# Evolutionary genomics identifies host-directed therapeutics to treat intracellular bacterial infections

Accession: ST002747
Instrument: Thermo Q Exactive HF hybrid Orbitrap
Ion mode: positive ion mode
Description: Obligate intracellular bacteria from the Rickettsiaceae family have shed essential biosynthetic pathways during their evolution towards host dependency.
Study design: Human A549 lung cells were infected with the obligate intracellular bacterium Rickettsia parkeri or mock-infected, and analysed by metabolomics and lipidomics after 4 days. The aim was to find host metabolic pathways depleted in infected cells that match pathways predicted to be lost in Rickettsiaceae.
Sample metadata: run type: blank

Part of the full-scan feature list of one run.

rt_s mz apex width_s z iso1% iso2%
91 435.3083 7.9e4 6 1 27 -
92 394.3160 1.3e5 3 1 27 -
92 324.2896 7.6e4 9 1 28 -
92 482.3691 1.5e5 3 1 29 -
92 227.2005 9.6e4 3 - - -
92 350.2899 7.5e4 3 - - -
92 370.3315 1.7e5 4 1 26 -
92 355.2456 1.3e5 3 - - -
93 438.3429 1.6e5 3 1 27 -
93 531.3162 8.4e4 2 - - -
93 399.2716 8.3e4 3 - - -
93 509.3339 1.1e5 3 1 28 -
93 309.1307 7.9e4 51 - - -
95 644.4948 1.1e5 15 - - -
95 524.3349 1.3e5 3 1 30 -
95 425.2145 2.3e5 4 - - -
95 469.3929 1.2e5 5 - - -
95 403.2327 1.1e5 3 - - -
96 498.3997 1.6e5 3 1 25 -
96 542.4253 7.5e4 3 - - -
96 410.3476 2.1e5 4 1 28 -
97 454.3737 2.9e5 3 1 28 -
97 366.3213 1.9e5 4 - - -
97 352.2453 1.8e5 4 - - -
97 349.2945 1.3e5 3 - - -
97 375.3214 1.2e5 2 - - -
97 431.3839 8.1e4 3 - - -
97 305.2685 1.6e5 3 - - -
97 684.2031 1.3e5 46 - - -
98 613.3523 1.7e5 3 - - -
98 722.5046 1.4e5 4 - - -
98 649.3520 1.3e5 3 - - -
98 671.3373 1.2e5 3 - - -
98 694.3164 1.0e5 4 - - -
98 1057.7904 3.8e5 2 1 63 -
98 236.1677 3.8e5 7 - - -
98 1079.7721 3.6e5 2 - - -
98 301.7906 3.1e5 4 - - -
98 587.4514 2.8e5 2 - - -
98 678.4783 2.7e5 2 - - -
98 530.0900 2.5e5 2 - - -
98 237.1700 1.2e5 21 - - -
98 372.1842 1.0e5 21 - - -
98 384.3469 1.0e5 3 - - -
99 609.3397 4.1e5 3 1 29 29
99 687.3562 2.0e5 3 - - -
99 528.6964 2.0e5 2 - - -
99 511.3877 1.7e5 3 - - -
99 512.3938 1.4e5 4 - - -
99 377.3253 1.2e5 5 - - -
99 310.2221 8.5e4 3 - - -
99 423.2829 8.4e4 4 - - -
99 301.7942 3.9e5 3 - - -
99 546.4006 2.7e5 4 - - -
99 634.4521 2.3e5 3 1 35 -
99 368.3154 1.5e5 4 - - -
99 416.3733 1.0e5 4 - - -
99 358.2011 9.9e4 4 - - -
99 677.3265 8.9e4 3 - - -
99 527.3872 2.4e5 4 - - -
99 330.3365 1.2e5 14 - - -
99 328.1757 9.1e4 124 - - -
100 590.4264 2.1e5 4 1 39 -
100 652.4178 1.8e5 3 1 33 -
100 263.2691 8.2e4 6 - - -
100 502.3740 2.2e5 4 1 33 -
100 390.2978 1.1e5 6 - - -
100 547.4034 7.5e4 3 - - -
100 458.3475 2.1e5 3 1 40 -
100 414.3223 9.2e4 3 - - -
100 370.2951 8.6e4 2 - - -
101 599.3038 1.1e5 2 - - -
101 346.3324 1.1e5 5 - - -
101 508.3288 9.3e4 2 - - -
101 486.3462 3.9e5 3 - - -
101 576.4177 1.1e5 3 - - -
101 589.2750 8.3e4 3 1 31 -
101 616.2941 1.4e5 3 1 38 -
101 663.5227 1.0e5 3 - - -
102 492.3235 2.3e5 4 - - -
102 562.4021 1.2e5 4 1 38 -
102 475.2974 1.2e5 4 - - -
104 242.2842 6.6e4 3 - - -
104 352.2457 1.4e5 4 - - -
104 375.3216 1.1e5 3 - - -
104 532.3032 8.8e4 3 1 34 -
105 550.3508 3.4e5 3 1 33 -
105 338.2381 7.3e4 16 - - -
106 397.3312 7.0e4 8 - - -
107 414.3575 8.1e4 7 - - -
107 419.3133 2.0e5 7 1 30 -
107 356.3157 9.3e4 3 - - -
108 508.3020 7.9e4 4 1 31 -
110 491.2922 2.0e5 4 1 39 -
110 441.4415 1.4e5 4 - - -
110 319.2995 7.1e4 3 - - -
110 455.4572 1.6e5 3 1 35 -
110 639.3980 1.0e5 3 2 72 -
110 391.3182 8.5e4 4 - - -
111 412.3899 9.4e4 4 1 26 -
